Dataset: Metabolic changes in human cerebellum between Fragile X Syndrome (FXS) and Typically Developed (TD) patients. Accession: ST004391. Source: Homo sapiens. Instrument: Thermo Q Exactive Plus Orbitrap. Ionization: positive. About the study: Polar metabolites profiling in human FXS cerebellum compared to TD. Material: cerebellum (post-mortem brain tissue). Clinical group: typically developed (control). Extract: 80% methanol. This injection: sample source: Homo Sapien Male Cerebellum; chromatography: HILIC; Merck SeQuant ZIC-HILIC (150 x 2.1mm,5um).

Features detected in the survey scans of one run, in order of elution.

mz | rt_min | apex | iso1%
160.097 | 9.70 | 4.8e4 | -
357.055 | 9.72 | 1.5e5 | -
127.123 | 9.72 | 1.1e5 | -
373.030 | 9.72 | 6.0e4 | -
84.081 | 9.72 | 3.8e4 | -
271.105 | 9.75 | 1.3e5 | -
263.081 | 9.75 | 9.0e4 | -
290.146 | 9.75 | 6.3e4 | -
380.131 | 9.77 | 1.8e5 | -
134.081 | 9.77 | 1.2e5 | -
335.931 | 9.77 | 1.2e5 | -
381.150 | 9.77 | 7.9e4 | -
293.907 | 9.77 | 7.7e4 | -
97.027 | 9.77 | 6.2e4 | -
413.866 | 9.77 | 5.6e4 | -
223.075 | 9.80 | 2.1e5 | -
216.087 | 9.80 | 1.2e5 | -
278.994 | 9.80 | 1.1e5 | -
376.971 | 9.80 | 8.8e4 | -
400.244 | 9.80 | 8.3e4 | -
320.021 | 9.80 | 8.1e4 | -
334.967 | 9.82 | 1.1e5 | -
180.159 | 9.82 | 5.0e4 | -
278.017 | 9.84 | 6.4e4 | -
158.922 | 9.87 | 1.4e5 | -
432.944 | 9.87 | 1.0e5 | -
815.785 | 9.87 | 9.4e4 | -
508.003 | 9.89 | 1.6e5 | -
237.955 | 9.89 | 1.1e5 | -
324.059 | 9.89 | 6.4e4 | -
403.132 | 9.89 | 5.0e4 | -
715.078 | 9.92 | 1.3e5 | -
334.934 | 9.94 | 7.6e4 | -
91.030 | 9.94 | 6.4e4 | -
260.197 | 9.96 | 2.0e5 | -
191.066 | 9.96 | 1.1e5 | -
212.084 | 9.96 | 8.0e4 | -
267.174 | 9.96 | 5.8e4 | -
129.055 | 9.96 | 4.0e4 | -
149.060 | 9.96 | 3.3e4 | -
